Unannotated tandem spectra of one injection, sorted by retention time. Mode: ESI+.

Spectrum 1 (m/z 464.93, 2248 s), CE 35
<peaks>
303.09  100
304.13  4
</peaks>

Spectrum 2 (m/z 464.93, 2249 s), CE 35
<peaks>
303.08  100
304.13  3
</peaks>

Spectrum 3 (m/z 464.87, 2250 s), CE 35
<peaks>
303.12  100
</peaks>

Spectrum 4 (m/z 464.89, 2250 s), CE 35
<peaks>
303.07  100
304.07  4
</peaks>

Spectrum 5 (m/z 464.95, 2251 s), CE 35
<peaks>
303.04  100
304.10  4
</peaks>

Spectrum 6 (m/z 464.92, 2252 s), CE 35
<peaks>
303.14  100
304.10  3
</peaks>

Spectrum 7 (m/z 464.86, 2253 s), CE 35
<peaks>
303.11  100
304.11  3
</peaks>

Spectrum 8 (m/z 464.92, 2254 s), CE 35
<peaks>
303.14  100
304.14  3
</peaks>

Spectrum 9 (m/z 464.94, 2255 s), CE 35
<peaks>
303.14  100
304.15  6
</peaks>

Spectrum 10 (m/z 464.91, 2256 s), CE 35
<peaks>
303.06  100
</peaks>

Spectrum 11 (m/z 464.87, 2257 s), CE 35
<peaks>
303.07  100
</peaks>

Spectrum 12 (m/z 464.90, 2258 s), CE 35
<peaks>
303.08  100
</peaks>

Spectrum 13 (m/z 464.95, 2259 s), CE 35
<peaks>
303.13  100
</peaks>

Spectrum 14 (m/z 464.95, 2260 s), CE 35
<peaks>
303.08  100
304.17  4
</peaks>

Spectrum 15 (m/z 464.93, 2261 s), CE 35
<peaks>
303.10  100
304.11  6
</peaks>

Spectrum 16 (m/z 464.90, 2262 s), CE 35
<peaks>
303.08  100
304.20  3
</peaks>

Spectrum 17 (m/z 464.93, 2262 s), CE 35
<peaks>
303.11  100
304.05  4
</peaks>

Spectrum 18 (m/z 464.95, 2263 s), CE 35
<peaks>
303.09  100
304.10  4
</peaks>

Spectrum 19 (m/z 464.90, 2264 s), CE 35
<peaks>
303.10  100
</peaks>

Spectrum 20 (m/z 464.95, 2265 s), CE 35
<peaks>
303.06  100
304.06  3
</peaks>

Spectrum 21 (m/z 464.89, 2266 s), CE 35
<peaks>
303.14  100
</peaks>

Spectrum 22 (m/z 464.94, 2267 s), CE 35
<peaks>
303.11  100
304.03  6
</peaks>

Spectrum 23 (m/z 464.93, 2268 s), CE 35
<peaks>
303.13  100
304.17  6
</peaks>

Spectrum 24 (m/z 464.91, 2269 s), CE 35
<peaks>
303.10  100
304.11  2
</peaks>

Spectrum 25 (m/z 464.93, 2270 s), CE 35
<peaks>
303.06  100
304.11  2
</peaks>

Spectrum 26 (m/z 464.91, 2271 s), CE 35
<peaks>
303.04  100
</peaks>

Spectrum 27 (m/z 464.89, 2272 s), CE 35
<peaks>
303.10  100
</peaks>

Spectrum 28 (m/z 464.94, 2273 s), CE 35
<peaks>
303.08  100
304.08  3
</peaks>

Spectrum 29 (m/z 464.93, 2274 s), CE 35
<peaks>
303.12  100
</peaks>

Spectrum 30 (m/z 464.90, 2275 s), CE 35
<peaks>
303.11  100
</peaks>

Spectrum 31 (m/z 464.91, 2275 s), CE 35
<peaks>
303.15  100
</peaks>

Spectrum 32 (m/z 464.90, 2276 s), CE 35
<peaks>
303.07  100
</peaks>

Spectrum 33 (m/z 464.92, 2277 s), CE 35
<peaks>
303.11  100
</peaks>

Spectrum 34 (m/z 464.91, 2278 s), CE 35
<peaks>
303.09  100
</peaks>

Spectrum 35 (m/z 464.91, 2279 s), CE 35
<peaks>
303.12  100
</peaks>

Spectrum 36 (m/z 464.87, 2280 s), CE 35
<peaks>
303.13  100
</peaks>

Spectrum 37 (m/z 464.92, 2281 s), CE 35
<peaks>
303.11  100
</peaks>

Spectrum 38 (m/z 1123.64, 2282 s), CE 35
<peaks>
1065.61  100
1066.64  61
1105.67  24
1067.71  19
1106.67  15
994.61  7
1107.74  5
995.59  5
1037.66  4
1095.63  3
1038.55  3
863.42  2
1096.56  2
</peaks>

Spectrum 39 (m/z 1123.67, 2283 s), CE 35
<peaks>
1065.66  100
1066.67  60
1105.68  24
1067.76  19
1106.66  16
994.61  6
1107.71  6
995.73  3
1037.64  3
1095.61  3
863.49  3
1096.66  2
898.69  2
</peaks>

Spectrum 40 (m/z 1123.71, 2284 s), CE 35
<peaks>
1065.66  100
1066.64  62
1105.65  23
1067.70  19
1106.69  15
994.59  7
1107.73  5
995.65  4
1095.68  4
863.63  3
1038.55  3
1037.54  2
898.56  2
</peaks>

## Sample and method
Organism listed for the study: Lotus japonicus
Instrument: LTQ-FT (Thermo Fisher Scientific)
This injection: ecotype: MG-20; tissue: flower; organism: Lotus japonicus
Study: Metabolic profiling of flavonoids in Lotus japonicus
